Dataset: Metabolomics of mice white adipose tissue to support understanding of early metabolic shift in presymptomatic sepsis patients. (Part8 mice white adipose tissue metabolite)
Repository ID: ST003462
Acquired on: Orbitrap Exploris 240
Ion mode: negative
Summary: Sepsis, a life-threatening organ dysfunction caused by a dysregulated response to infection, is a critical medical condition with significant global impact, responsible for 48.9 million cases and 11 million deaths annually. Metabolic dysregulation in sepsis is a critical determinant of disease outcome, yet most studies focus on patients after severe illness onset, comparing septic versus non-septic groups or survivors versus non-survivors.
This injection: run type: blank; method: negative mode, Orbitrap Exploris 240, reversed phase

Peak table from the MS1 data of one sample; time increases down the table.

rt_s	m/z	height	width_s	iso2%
31	383.851	3.1e4	36	-
31	164.895	2.5e4	53	-
32	155.910	6.1e4	47	-
32	564.727	2.7e4	24	-
36	387.794	3.8e4	35	-
37	208.934	2.5e4	9	-
38	418.796	3.6e4	34	-
38	169.907	7.6e4	41	-
38	498.785	5.5e4	55	-
38	216.871	3.9e4	33	-
38	171.904	2.6e4	48	-
39	463.794	1.1e5	53	-
39	197.808	8.0e4	23	-
39	117.936	5.0e4	42	-
40	455.759	3.6e4	54	-
40	107.907	2.7e4	40	-
40	224.921	2.5e4	54	-
41	143.884	1.1e5	35	-
41	119.908	1.1e5	4	-
41	352.853	7.6e4	53	-
41	101.934	6.5e4	3	-
41	157.863	5.6e4	34	-
41	115.921	5.0e4	4	-
41	163.897	5.0e4	6	-
41	161.926	4.8e4	53	-
41	99.926	4.2e4	7	-
41	217.871	3.8e4	8	-
41	173.876	3.7e4	28	-
41	134.895	3.3e4	4	-
41	244.884	2.8e4	21	-
41	261.851	2.6e4	21	-
42	133.907	1.1e5	15	-
42	257.819	5.8e4	25	-
42	125.899	5.2e4	47	-
42	228.897	2.6e4	40	-
45	103.920	5.1e4	56	-
46	205.936	5.2e4	52	-
46	218.868	3.1e4	37	-
46	646.687	2.9e4	38	-
47	148.879	7.8e4	41	-
47	255.822	4.7e4	34	-
47	159.860	3.1e4	35	-
48	128.878	5.1e4	14	-
48	100.905	3.0e4	9	-
49	146.931	5.0e4	26	-
51	213.873	1.2e5	35	-
51	123.878	1.0e5	40	-
51	145.881	6.7e4	42	-
51	228.846	6.3e4	13	-
51	303.913	5.7e4	28	-
51	210.879	5.2e4	18	-
51	195.907	4.0e4	42	-
51	199.805	3.4e4	35	-
52	238.875	1.1e5	35	-
52	91.912	1.0e5	57	-
52	85.946	9.3e4	3	-
52	119.907	8.1e4	3	-
52	195.811	7.9e4	22	-
52	165.844	7.8e4	24	-
52	252.916	7.8e4	43	-
52	293.885	7.2e4	24	-
52	265.890	6.5e4	23	-
52	242.888	6.0e4	42	-
52	171.879	6.0e4	35	-
52	283.856	5.3e4	22	-
52	141.912	5.0e4	42	-
52	240.872	4.8e4	27	-
52	309.856	4.8e4	40	-
52	230.843	4.3e4	33	-
52	177.845	3.8e4	19	-
52	179.842	3.6e4	24	-
52	101.934	3.6e4	5	-
52	285.853	3.6e4	12	-
52	130.937	3.2e4	9	-
52	203.844	3.2e4	25	-
52	134.895	3.1e4	5	-
52	158.939	3.1e4	5	-
52	150.876	3.0e4	34	-
52	181.907	2.8e4	30	-
52	121.906	2.7e4	8	-
52	267.887	2.6e4	22	-
52	211.831	2.5e4	22	-
53	191.867	3.1e4	32	-
54	500.784	4.6e4	27	-
55	236.930	1.1e5	59	-
55	159.894	3.4e4	38	-
55	128.878	5.8e4	7	-
55	455.786	3.9e4	54	-
57	220.909	6.2e4	35	-
57	275.919	6.1e4	32	-
57	257.857	2.6e4	51	-
57	295.882	2.6e4	21	-
59	194.990	9.6e4	4	-
59	204.974	7.2e4	3	-
59	323.900	6.9e4	3	-
60	118.993	1.1e5	4	-
60	219.950	9.8e4	5	-
60	201.071	9.3e4	4	-
60	218.970	8.7e4	3	-
60	175.983	8.1e4	3	-
